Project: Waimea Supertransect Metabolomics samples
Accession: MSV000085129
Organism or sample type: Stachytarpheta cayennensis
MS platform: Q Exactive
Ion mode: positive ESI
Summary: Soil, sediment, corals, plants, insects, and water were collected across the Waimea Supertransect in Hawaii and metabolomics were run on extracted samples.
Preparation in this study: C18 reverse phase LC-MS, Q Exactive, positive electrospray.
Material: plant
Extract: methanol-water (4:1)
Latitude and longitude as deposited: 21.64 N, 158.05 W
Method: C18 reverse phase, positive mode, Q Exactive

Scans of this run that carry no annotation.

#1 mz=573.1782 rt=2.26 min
* 135.042, 2
* 163.036, 1
* 177.017, 1
* 207.064, 2
* 235.057, 37
* 263.052, 2
* 265.067, 1
* 278.951, 1
* 281.063, 18
* 283.078, 23
* 295.078, 9
* 313.089, 100

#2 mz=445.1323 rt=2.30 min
* 95.968, 2
* 117.074, 2
* 133.127, 2
* 151.039, 10
* 163.037, 12
* 165.074, 2
* 197.095, 2
* 203.053, 10
* 231.048, 3
* 243.114, 2
* 247.060, 2
* 265.067, 9
* 283.079, 9
* 309.934, 2
* 343.101, 6
* 386.014, 2
* 445.131, 100

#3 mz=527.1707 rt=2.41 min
* 125.991, 1
* 140.082, 1
* 163.036, 11
* 181.047, 3
* 199.036, 1
* 216.867, 1
* 217.046, 2
* 221.078, 4
* 237.073, 1
* 248.093, 1
* 249.073, 3
* 265.041, 2
* 265.068, 9
* 267.084, 14
* 283.079, 100
* 347.097, 2
* 365.105, 21
* 388.086, 1
* 452.143, 1
* 457.161, 1
* 471.749, 1
* 491.225, 1

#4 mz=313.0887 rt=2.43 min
* 143.001, 2
* 149.060, 1
* 151.039, 2
* 175.037, 4
* 177.016, 2
* 177.055, 2
* 179.032, 3
* 192.910, 2
* 195.065, 2
* 207.063, 13
* 207.976, 2
* 209.080, 2
* 221.078, 2
* 223.972, 5
* 224.984, 4
* 225.988, 7
* 235.058, 100
* 248.900, 3
* 248.980, 2
* 249.071, 2
* 250.963, 3
* 251.966, 18
* 263.052, 6
* 266.989, 2
* 277.056, 2
* 281.062, 38
* 295.078, 18
* 313.089, 87

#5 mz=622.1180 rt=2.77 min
* 177.055, 17
* 185.961, 6
* 191.070, 17
* 195.065, 10
* 209.081, 100
* 209.961, 4
* 215.971, 6
* 233.982, 5
* 235.976, 11
* 263.972, 18
* 266.995, 5
* 268.002, 4
* 275.992, 42
* 277.001, 33
* 287.992, 5
* 302.008, 4
* 304.004, 5
* 307.997, 42
* 311.993, 5
* 322.013, 8
* 337.020, 4
* 340.024, 7
* 378.024, 9
* 392.018, 5
* 396.035, 14
* 410.029, 47
* 424.045, 4
* 503.085, 6

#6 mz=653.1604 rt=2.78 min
* 98.976, 10
* 158.996, 36
* 170.996, 14
* 177.007, 10
* 185.012, 25
* 201.007, 18
* 219.017, 58
* 223.027, 14
* 237.027, 23
* 251.022, 14
* 261.028, 100
* 265.039, 25
* 279.038, 83
* 283.049, 20
* 307.050, 17
* 321.049, 71
* 325.059, 15
* 345.048, 10
* 363.059, 17
* 379.103, 13
* 385.080, 22
* 427.091, 12
* 445.101, 18
* 469.102, 40
* 487.113, 19
* 511.112, 18
* 571.135, 13
* 607.155, 62

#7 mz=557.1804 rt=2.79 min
* 149.060, 2
* 150.063, 1
* 163.036, 7
* 177.054, 6
* 178.058, 5
* 191.070, 1
* 192.073, 1
* 195.064, 5
* 196.068, 3
* 209.081, 24
* 210.084, 20
* 247.057, 37
* 265.068, 76
* 283.079, 62
* 297.094, 100

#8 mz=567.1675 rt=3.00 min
* 85.029, 1
* 140.068, 3
* 149.096, 1
* 161.132, 1
* 163.037, 1
* 189.127, 2
* 190.130, 1
* 195.065, 5
* 202.132, 1
* 207.064, 2
* 207.138, 6
* 208.142, 6
* 225.147, 3
* 226.152, 1
* 229.122, 4
* 230.127, 5
* 231.134, 2
* 232.140, 1
* 247.134, 2
* 248.135, 2
* 261.037, 45
* 265.067, 2
* 275.052, 6
* 281.032, 2
* 293.063, 100
* 297.094, 14
* 351.124, 2
* 352.129, 6

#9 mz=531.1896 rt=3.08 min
* 85.029, 2
* 157.101, 1
* 170.109, 3
* 185.133, 8
* 187.112, 3
* 198.104, 5
* 201.127, 17
* 213.127, 100
* 214.135, 1
* 216.114, 1
* 229.086, 2
* 230.089, 2
* 231.138, 91
* 232.146, 83
* 307.138, 1
* 369.137, 1

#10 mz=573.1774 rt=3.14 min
* 85.029, 2
* 114.103, 2
* 127.112, 2
* 185.042, 16
* 189.128, 2
* 195.064, 1
* 199.036, 3
* 201.127, 1
* 203.052, 32
* 213.052, 1
* 215.143, 1
* 219.138, 1
* 231.063, 8
* 231.138, 1
* 233.154, 3
* 249.147, 4
* 365.105, 100
* 393.114, 3
* 411.126, 2
* 573.174, 11

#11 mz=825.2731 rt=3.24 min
* 104.993, 3
* 211.096, 1
* 233.076, 1
* 255.060, 100
* 271.076, 2
* 273.071, 19
* 283.055, 1
* 291.082, 4
* 397.107, 3
* 413.142, 9
* 415.117, 3
* 433.142, 2
* 435.124, 28
* 463.154, 4
* 481.165, 3

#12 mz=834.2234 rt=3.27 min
* 105.070, 4
* 157.966, 4
* 165.091, 6
* 193.086, 4
* 211.095, 11
* 215.972, 7
* 229.988, 6
* 237.992, 12
* 256.039, 12
* 264.008, 7
* 282.018, 5
* 283.027, 8
* 294.020, 4
* 300.030, 6
* 310.013, 12
* 310.050, 7
* 311.021, 12
* 324.029, 100
* 328.023, 6
* 329.032, 5
* 337.037, 8
* 342.039, 30
* 350.045, 9
* 426.060, 62
* 430.055, 5
* 444.071, 97
* 448.117, 8
* 510.117, 6

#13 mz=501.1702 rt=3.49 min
* 169.023, 3
* 211.034, 6
* 233.079, 1
* 241.045, 11
* 243.060, 4
* 255.060, 12
* 273.071, 100
* 463.153, 1

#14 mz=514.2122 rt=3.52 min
* 85.029, 5
* 87.045, 13
* 127.039, 4
* 147.044, 5
* 158.060, 5
* 175.039, 10
* 190.086, 13
* 191.094, 5
* 193.049, 14
* 201.128, 6
* 205.050, 5
* 206.082, 12
* 207.065, 18
* 213.128, 31
* 219.139, 4
* 222.112, 14
* 231.138, 25
* 249.148, 26
* 276.123, 31
* 277.131, 100
* 292.118, 56
* 306.134, 7
* 307.141, 23
* 308.149, 94
* 351.088, 5
* 438.151, 4
* 482.192, 10
* 514.209, 56

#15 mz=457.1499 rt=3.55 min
* 149.060, 5
* 177.055, 12
* 191.070, 7
* 198.028, 3
* 199.036, 41
* 200.044, 1
* 201.053, 2
* 202.060, 5
* 203.068, 7
* 209.081, 3
* 213.052, 5
* 228.038, 1
* 230.055, 2
* 231.063, 100
* 248.065, 7
* 249.073, 4
* 335.127, 2
* 357.076, 1
* 361.104, 2
* 379.118, 2
* 389.099, 4
* 393.132, 2
* 407.111, 8
* 411.143, 5
* 421.128, 1
* 439.138, 16
* 457.151, 33

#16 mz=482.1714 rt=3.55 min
* 87.045, 3
* 91.055, 5
* 107.049, 2
* 135.044, 3
* 137.060, 2
* 147.044, 2
* 149.060, 2
* 163.039, 13
* 167.071, 2
* 177.055, 4
* 180.041, 4
* 180.077, 2
* 190.087, 2
* 191.070, 2
* 191.094, 2
* 193.049, 2
* 195.065, 9
* 207.065, 2
* 223.060, 100
* 244.096, 2
* 262.107, 2
* 267.196, 2
* 274.108, 6
* 276.123, 18
* 277.131, 55
* 337.071, 2
* 369.096, 2
* 450.153, 2

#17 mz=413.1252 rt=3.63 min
* 147.044, 11
* 159.044, 18
* 161.023, 56
* 163.039, 13
* 173.023, 18
* 175.039, 15
* 177.055, 11
* 189.055, 66
* 191.034, 47
* 191.070, 62
* 193.050, 51
* 203.070, 15
* 205.049, 12
* 207.065, 21
* 223.060, 100
* 233.154, 11
* 251.089, 11
* 251.164, 12
* 275.070, 18
* 293.080, 10
* 303.065, 28
* 321.076, 13
* 331.060, 14
* 335.091, 16
* 363.086, 32
* 381.095, 16
* 383.111, 13
* 395.112, 14

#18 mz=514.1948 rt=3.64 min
* 185.097, 21
* 187.039, 20
* 191.070, 24
* 193.049, 40
* 205.049, 68
* 207.066, 17
* 209.044, 20
* 213.128, 17
* 219.065, 62
* 231.101, 26
* 231.138, 25
* 249.149, 19
* 263.070, 23
* 267.065, 21
* 281.082, 16
* 291.065, 27
* 295.060, 19
* 299.091, 24
* 319.060, 36
* 323.091, 25
* 327.086, 46
* 351.086, 100
* 369.096, 40
* 379.082, 40
* 383.114, 43
* 393.098, 18
* 397.093, 32
* 411.108, 47

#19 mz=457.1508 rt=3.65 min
* 133.101, 5
* 149.059, 5
* 149.096, 4
* 175.038, 2
* 177.055, 13
* 191.070, 6
* 191.143, 4
* 198.029, 4
* 199.037, 37
* 202.060, 3
* 203.068, 7
* 207.065, 4
* 209.080, 2
* 209.154, 3
* 213.052, 5
* 225.050, 17
* 230.055, 3
* 231.063, 100
* 233.076, 7
* 248.065, 6
* 249.073, 5
* 269.040, 5
* 389.098, 3
* 393.134, 3
* 407.115, 3
* 411.145, 5
* 439.140, 7
* 457.151, 35

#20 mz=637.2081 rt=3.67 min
* 127.039, 1
* 177.055, 4
* 177.164, 1
* 191.070, 1
* 199.036, 2
* 203.052, 2
* 205.048, 1
* 207.065, 1
* 217.047, 12
* 231.064, 4
* 249.074, 4
* 251.090, 2
* 267.083, 2
* 429.136, 100
* 431.168, 2
* 637.209, 18

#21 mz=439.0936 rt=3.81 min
* 95.086, 5
* 119.087, 4
* 133.102, 3
* 145.102, 4
* 149.060, 5
* 159.118, 4
* 173.132, 7
* 175.150, 4
* 177.054, 9
* 187.148, 7
* 189.165, 4
* 191.071, 6
* 191.144, 4
* 199.037, 26
* 201.164, 6
* 203.070, 3
* 203.182, 3
* 207.065, 6
* 213.055, 4
* 224.092, 8
* 231.003, 4
* 231.029, 100
* 231.065, 65
* 389.102, 5
* 393.132, 5
* 393.319, 3
* 421.313, 3
* 439.095, 9

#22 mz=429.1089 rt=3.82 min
* 161.023, 16
* 173.023, 29
* 189.055, 17
* 191.034, 23
* 191.070, 19
* 192.039, 17
* 193.049, 16
* 205.049, 57
* 207.065, 26
* 219.064, 25
* 223.060, 100
* 263.070, 16
* 277.086, 15
* 291.065, 21
* 291.102, 14
* 305.081, 28
* 319.060, 25
* 319.097, 20
* 333.076, 27
* 347.054, 16
* 347.092, 22
* 351.085, 14
* 351.123, 16
* 365.102, 23
* 379.080, 20
* 379.119, 15
* 397.088, 23
* 429.111, 48

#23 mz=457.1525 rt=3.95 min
* 149.060, 3
* 177.055, 9
* 191.070, 5
* 198.029, 2
* 199.037, 28
* 202.060, 3
* 203.068, 6
* 209.081, 2
* 213.052, 5
* 219.026, 7
* 223.058, 2
* 230.055, 2
* 231.063, 100
* 233.042, 7
* 248.065, 7
* 249.073, 1
* 250.045, 3
* 251.052, 12
* 379.076, 1
* 407.113, 4
* 411.096, 3
* 411.146, 1
* 425.080, 1
* 425.132, 2
* 439.093, 1
* 439.136, 3
* 457.155, 5

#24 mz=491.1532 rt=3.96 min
* 165.054, 13
* 175.039, 4
* 193.050, 11
* 199.036, 15
* 203.068, 9
* 205.049, 4
* 207.065, 16
* 215.031, 6
* 217.046, 24
* 219.063, 4
* 221.045, 5
* 221.076, 4
* 231.026, 7
* 231.063, 60
* 235.059, 5
* 244.095, 9
* 247.057, 49
* 249.073, 46
* 265.069, 20
* 267.084, 28
* 277.127, 4
* 283.079, 26
* 307.062, 5
* 325.070, 4
* 395.077, 4
* 409.053, 5
* 459.121, 5
* 491.151, 100

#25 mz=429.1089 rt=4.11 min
* 145.062, 12
* 147.044, 27
* 161.023, 12
* 165.055, 12
* 173.023, 35
* 175.039, 56
* 191.034, 46
* 191.070, 15
* 193.049, 66
* 203.068, 21
* 204.076, 18
* 205.049, 59
* 207.065, 100
* 221.080, 15
* 223.060, 31
* 261.073, 25
* 291.065, 13
* 301.049, 32
* 319.060, 24
* 333.075, 13
* 335.091, 12
* 361.070, 31
* 379.079, 13
* 379.116, 21
* 383.147, 51
* 397.089, 29
* 411.145, 27
* 429.109, 15

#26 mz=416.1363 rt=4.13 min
* 91.055, 2
* 119.049, 2
* 147.044, 17
* 148.047, 4
* 159.044, 7
* 160.047, 6
* 165.054, 6
* 175.039, 43
* 176.042, 9
* 179.070, 2
* 189.055, 5
* 190.059, 6
* 191.070, 27
* 192.074, 24
* 193.049, 70
* 194.053, 9
* 207.065, 100
* 208.068, 19
* 277.085, 2
* 278.088, 2
* 295.096, 3
* 306.083, 3
* 321.075, 3
* 323.091, 5
* 334.078, 2
* 366.105, 8
* 398.131, 12
* 416.142, 4

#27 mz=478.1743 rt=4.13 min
* 147.044, 9
* 161.023, 7
* 175.039, 24
* 191.034, 8
* 191.070, 23
* 193.050, 39
* 205.049, 52
* 207.065, 100
* 209.044, 12
* 221.044, 10
* 223.060, 12
* 291.066, 7
* 301.049, 16
* 319.060, 14
* 333.039, 8
* 333.076, 11
* 335.091, 8
* 337.070, 8
* 341.065, 9
* 351.087, 10
* 361.071, 33
* 365.062, 8
* 379.082, 23
* 393.052, 13
* 393.105, 13
* 397.089, 16
* 411.108, 9
* 425.084, 8

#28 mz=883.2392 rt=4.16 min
* 191.070, 6
* 197.021, 5
* 198.029, 14
* 199.037, 12
* 201.052, 3
* 202.060, 8
* 203.069, 2
* 207.065, 8
* 208.069, 3
* 229.047, 47
* 230.055, 8
* 231.063, 14
* 245.042, 27
* 247.058, 6
* 248.065, 8
* 373.068, 7
* 377.100, 10
* 405.094, 26
* 407.109, 23
* 409.126, 16
* 419.109, 3
* 423.105, 9
* 435.106, 5
* 437.121, 70
* 451.100, 14
* 453.115, 12
* 455.132, 100
* 483.089, 12

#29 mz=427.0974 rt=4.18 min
* 133.028, 17
* 147.044, 11
* 161.023, 76
* 165.055, 14
* 175.039, 24
* 177.052, 14
* 189.018, 13
* 191.034, 10
* 193.049, 100
* 203.068, 18
* 205.049, 45
* 207.065, 48
* 221.044, 31
* 261.054, 12
* 279.065, 10
* 289.050, 15
* 307.060, 15
* 317.044, 20
* 321.075, 10
* 335.052, 17
* 345.039, 11
* 349.068, 17
* 363.047, 13
* 367.080, 32
* 377.061, 18
* 395.072, 28
* 409.080, 10
* 427.095, 74

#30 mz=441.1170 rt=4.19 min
* 119.011, 5
* 147.043, 8
* 149.057, 6
* 175.039, 16
* 176.044, 21
* 177.052, 18
* 179.031, 29
* 193.049, 14
* 203.034, 8
* 205.049, 10
* 207.064, 34
* 218.055, 11
* 219.063, 100
* 231.027, 4
* 235.058, 49
* 236.065, 94
* 237.073, 6
* 300.058, 5
* 318.069, 8
* 332.084, 23
* 349.070, 5
* 360.079, 13
* 373.196, 8
* 377.065, 4
* 391.080, 4
* 409.090, 13
* 423.106, 8
* 441.114, 65

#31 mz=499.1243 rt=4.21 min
* 203.069, 2
* 229.048, 2
* 231.026, 3
* 231.063, 4
* 233.043, 2
* 243.027, 2
* 244.035, 3
* 245.043, 2
* 257.043, 2
* 259.057, 2
* 261.037, 10
* 261.073, 5
* 263.053, 2
* 275.052, 6
* 293.063, 3
* 391.079, 2
* 411.068, 2
* 423.105, 5
* 435.069, 2
* 437.120, 3
* 439.060, 2
* 449.086, 2
* 453.081, 3
* 455.131, 19
* 467.094, 11
* 471.088, 2
* 481.075, 9
* 499.121, 100

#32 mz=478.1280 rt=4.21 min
* 147.044, 7
* 165.055, 5
* 175.039, 29
* 177.055, 9
* 191.034, 4
* 191.070, 27
* 193.049, 31
* 195.028, 4
* 205.049, 20
* 207.065, 100
* 209.044, 7
* 209.081, 4
* 219.064, 4
* 223.059, 4
* 237.039, 89
* 272.088, 4
* 279.101, 3
* 305.044, 4
* 333.038, 5
* 349.071, 3
* 351.085, 4
* 361.033, 4
* 365.061, 3
* 365.105, 4
* 367.119, 4
* 393.059, 8
* 397.130, 8
* 411.061, 5

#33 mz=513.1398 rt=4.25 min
* 190.062, 7
* 191.070, 11
* 229.048, 16
* 231.063, 5
* 244.033, 6
* 245.042, 15
* 258.052, 4
* 260.065, 8
* 261.073, 36
* 263.022, 4
* 265.003, 5
* 275.052, 39
* 276.028, 4
* 276.060, 46
* 285.027, 4
* 285.073, 10
* 319.061, 9
* 356.000, 5
* 405.091, 5
* 437.122, 8
* 449.076, 5
* 463.100, 4
* 467.060, 5
* 469.149, 6
* 481.066, 67
* 485.077, 6
* 495.130, 6
* 513.143, 100

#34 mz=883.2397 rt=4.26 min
* 191.070, 5
* 197.021, 8
* 198.029, 14
* 199.036, 11
* 202.060, 8
* 207.065, 10
* 208.068, 3
* 229.047, 50
* 230.055, 6
* 231.063, 16
* 246.050, 5
* 247.057, 5
* 248.065, 4
* 373.068, 11
* 377.100, 13
* 397.126, 3
* 398.132, 4
* 405.094, 43
* 409.126, 46
* 419.113, 3
* 423.105, 9
* 435.106, 5
* 437.120, 100
* 451.100, 56
* 453.114, 6
* 455.131, 98
* 467.094, 5
* 469.099, 3

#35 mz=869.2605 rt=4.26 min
* 197.021, 7
* 198.028, 12
* 199.036, 10
* 202.058, 5
* 229.047, 43
* 230.054, 7
* 231.063, 13
* 246.050, 3
* 247.057, 5
* 365.136, 3
* 373.068, 11
* 377.099, 13
* 405.094, 42
* 409.126, 41
* 419.111, 5
* 423.105, 8
* 435.105, 17
* 436.109, 13
* 437.120, 100
* 438.128, 4
* 439.128, 3
* 441.110, 6
* 451.099, 15
* 453.113, 3
* 455.131, 93
* 456.135, 4
* 457.135, 4
* 467.096, 4

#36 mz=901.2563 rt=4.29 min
* 190.025, 14
* 191.071, 7
* 197.022, 14
* 198.030, 17
* 199.037, 12
* 202.060, 9
* 218.020, 20
* 229.047, 60
* 230.055, 13
* 231.062, 30
* 247.059, 13
* 248.064, 6
* 373.070, 10
* 377.100, 15
* 405.093, 37
* 409.126, 46
* 423.108, 14
* 431.105, 12
* 437.121, 100
* 439.130, 16
* 453.115, 31
* 455.132, 72
* 469.106, 19
* 471.125, 8
* 483.130, 7
* 487.113, 29
* 534.650, 7
* 721.271, 8

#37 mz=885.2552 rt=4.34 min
* 197.021, 15
* 198.029, 13
* 199.036, 11
* 202.060, 7
* 215.031, 15
* 229.047, 100
* 230.054, 4
* 231.026, 4
* 231.063, 24
* 233.043, 4
* 247.057, 38
* 265.068, 3
* 276.076, 3
* 333.109, 2
* 345.073, 4
* 347.126, 3
* 373.067, 19
* 377.099, 13
* 393.131, 4
* 405.094, 35
* 409.126, 19
* 419.110, 3
* 421.090, 4
* 423.104, 13
* 437.120, 84
* 453.115, 31
* 455.131, 71
* 471.126, 3

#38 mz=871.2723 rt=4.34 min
* 197.021, 16
* 198.029, 13
* 199.036, 12
* 202.060, 4
* 229.047, 100
* 230.054, 4
* 231.063, 26
* 247.057, 6
* 269.117, 7
* 293.117, 3
* 325.143, 7
* 333.108, 7
* 347.125, 12
* 361.104, 3
* 373.068, 20
* 375.120, 4
* 377.098, 11
* 381.132, 3
* 393.131, 33
* 405.094, 29
* 409.126, 10
* 419.111, 3
* 423.106, 13
* 427.136, 3
* 437.120, 84
* 439.141, 11
* 453.114, 4
* 455.131, 71

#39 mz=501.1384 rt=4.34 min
* 175.039, 6
* 190.168, 6
* 199.149, 10
* 200.152, 14
* 207.066, 5
* 217.160, 10
* 218.163, 11
* 219.027, 6
* 231.028, 8
* 233.018, 5
* 233.042, 97
* 235.057, 22
* 261.075, 6
* 262.045, 6
* 263.052, 100
* 263.079, 5
* 277.067, 13
* 294.071, 8
* 295.079, 81
* 367.078, 6
* 415.175, 5
* 419.077, 5
* 423.106, 6
* 451.098, 16
* 457.184, 10
* 469.114, 19
* 483.125, 17
* 501.134, 77

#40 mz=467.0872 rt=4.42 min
* 119.087, 1
* 175.039, 1
* 187.148, 1
* 193.051, 1
* 198.030, 1
* 199.036, 2
* 201.163, 2
* 203.068, 1
* 207.065, 2
* 228.038, 2
* 229.011, 1
* 229.047, 2
* 231.026, 100
* 231.063, 4
* 245.041, 1
* 259.057, 21
* 260.064, 1
* 261.073, 7
* 379.152, 3
* 391.073, 1
* 391.113, 1
* 403.080, 3
* 407.113, 2
* 421.305, 1
* 423.142, 12
* 435.107, 17
* 467.086, 39

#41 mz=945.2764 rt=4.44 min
* 91.953, 4
* 95.060, 4
* 123.974, 3
* 191.070, 4
* 197.021, 4
* 229.047, 42
* 230.055, 4
* 231.064, 13
* 250.085, 3
* 261.073, 16
* 275.052, 34
* 276.057, 4
* 328.870, 3
* 373.067, 6
* 405.095, 9
* 409.128, 4
* 423.104, 5
* 437.121, 46
* 455.132, 29
* 513.137, 100
* 514.139, 10
* 515.143, 8
* 521.971, 4
* 797.846, 4

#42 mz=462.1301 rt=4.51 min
* 147.044, 13
* 161.023, 5
* 165.054, 6
* 173.023, 14
* 175.039, 40
* 177.054, 7
* 187.039, 5
* 191.034, 21
* 193.049, 38
* 205.049, 100
* 207.065, 99
* 221.044, 25
* 223.059, 16
* 237.039, 11
* 238.042, 10
* 275.070, 9
* 303.065, 10
* 307.096, 7
* 321.075, 6
* 331.060, 10
* 335.091, 17
* 349.070, 7
* 363.087, 20
* 377.064, 9
* 381.097, 10
* 395.075, 12
* 409.091, 11
* 427.099, 6

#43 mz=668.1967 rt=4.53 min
* 175.039, 40
* 189.055, 30
* 191.070, 60
* 193.049, 46
* 205.049, 100
* 207.065, 74
* 251.070, 31
* 265.049, 31
* 279.065, 27
* 291.065, 53
* 307.060, 34
* 317.044, 28
* 319.060, 35
* 333.076, 42
* 335.054, 25
* 335.093, 37
* 349.071, 45
* 351.086, 42
* 363.086, 27
* 377.065, 58
* 379.081, 31
* 395.068, 33
* 395.123, 22
* 409.091, 59
* 541.149, 24
* 551.093, 23
* 567.127, 43
* 583.120, 26

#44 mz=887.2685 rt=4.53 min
* 171.042, 1
* 177.055, 2
* 199.036, 19
* 203.068, 5
* 209.082, 1
* 213.053, 4
* 229.047, 3
* 231.028, 16
* 231.063, 83
* 232.067, 1
* 245.079, 2
* 247.059, 3
* 249.073, 42
* 391.117, 5
* 405.098, 1
* 409.125, 2
* 435.104, 10
* 436.110, 1
* 437.117, 2
* 453.115, 100
* 454.121, 4
* 455.126, 4
* 457.146, 22
* 473.140, 3
* 513.135, 1

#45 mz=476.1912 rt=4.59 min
* 147.044, 7
* 165.055, 5
* 175.039, 24
* 189.018, 3
* 193.049, 25
* 205.049, 3
* 207.029, 4
* 207.065, 100
* 221.044, 8
* 253.070, 3
* 285.039, 7
* 289.049, 4
* 293.081, 2
* 307.060, 2
* 317.044, 5
* 321.075, 4
* 325.070, 6
* 339.086, 4
* 345.039, 6
* 349.070, 7
* 363.087, 3
* 367.081, 7
* 377.065, 16
* 381.097, 5
* 395.074, 3
* 399.107, 8
* 409.091, 9
* 427.102, 5

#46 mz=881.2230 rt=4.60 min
* 124.013, 2
* 177.055, 3
* 188.044, 4
* 202.060, 43
* 203.066, 6
* 207.065, 4
* 209.081, 3
* 214.023, 4
* 215.031, 8
* 228.039, 3
* 229.046, 2
* 245.042, 3
* 246.049, 17
* 247.056, 5
* 286.081, 3
* 333.109, 2
* 365.135, 5
* 375.083, 2
* 377.099, 17
* 389.062, 2
* 407.109, 12
* 408.113, 3
* 409.125, 55
* 419.073, 4
* 421.089, 12
* 451.099, 35
* 452.103, 8
* 453.115, 100

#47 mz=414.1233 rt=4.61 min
* 91.055, 4
* 147.044, 24
* 148.047, 16
* 165.054, 8
* 166.058, 6
* 175.039, 49
* 176.042, 38
* 190.059, 4
* 191.070, 4
* 192.074, 3
* 193.050, 41
* 194.053, 31
* 205.050, 12
* 206.053, 14
* 207.066, 98
* 208.069, 100
* 276.073, 7
* 303.064, 3
* 304.068, 19
* 308.098, 4
* 322.075, 5
* 332.063, 8
* 336.094, 8
* 354.099, 5
* 364.089, 24
* 382.096, 9
* 400.105, 3
* 414.122, 7

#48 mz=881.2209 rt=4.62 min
* 149.060, 2
* 175.039, 2
* 177.055, 8
* 178.058, 2
* 188.044, 3
* 191.070, 5
* 202.060, 29
* 203.067, 4
* 207.065, 7
* 208.068, 2
* 209.081, 9
* 210.084, 2
* 215.032, 6
* 229.047, 9
* 245.042, 7
* 246.049, 13
* 247.057, 3
* 286.082, 2
* 333.110, 2
* 365.136, 4
* 377.099, 17
* 407.110, 9
* 409.125, 49
* 419.071, 3
* 421.087, 11
* 451.099, 29
* 452.103, 3
* 453.115, 100

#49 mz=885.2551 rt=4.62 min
* 177.055, 3
* 191.070, 2
* 197.019, 1
* 198.029, 1
* 199.037, 25
* 202.059, 4
* 203.068, 7
* 213.051, 4
* 215.032, 1
* 229.047, 10
* 230.053, 1
* 231.063, 100
* 245.041, 2
* 247.057, 2
* 249.073, 51
* 265.068, 4
* 377.100, 2
* 409.125, 4
* 410.129, 2
* 423.103, 1
* 435.109, 3
* 437.120, 4
* 451.099, 3
* 453.116, 7
* 454.119, 3
* 455.126, 7
* 457.147, 32
* 473.140, 2

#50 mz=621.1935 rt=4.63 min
* 147.043, 16
* 149.060, 13
* 159.044, 17
* 165.055, 6
* 175.039, 35
* 177.054, 29
* 189.054, 25
* 191.070, 84
* 193.049, 36
* 205.049, 11
* 207.065, 100
* 231.027, 9
* 275.071, 5
* 277.086, 8
* 303.065, 5
* 305.081, 15
* 319.096, 7
* 333.076, 11
* 335.092, 10
* 337.107, 11
* 347.092, 8
* 351.086, 8
* 363.087, 10
* 365.102, 19
* 383.112, 8
* 493.126, 7
* 521.122, 6
* 571.153, 8

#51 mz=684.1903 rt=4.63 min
* 161.023, 18
* 175.039, 29
* 177.055, 33
* 191.034, 22
* 191.070, 28
* 193.050, 70
* 205.049, 89
* 207.065, 94
* 219.066, 18
* 221.045, 20
* 223.059, 28
* 237.038, 30
* 241.049, 25
* 301.050, 37
* 319.060, 25
* 329.045, 17
* 333.077, 38
* 335.091, 34
* 349.070, 19
* 351.088, 41
* 361.070, 100
* 365.065, 16
* 365.103, 19
* 379.082, 64
* 393.098, 19
* 397.091, 50
* 411.064, 29
* 437.120, 16
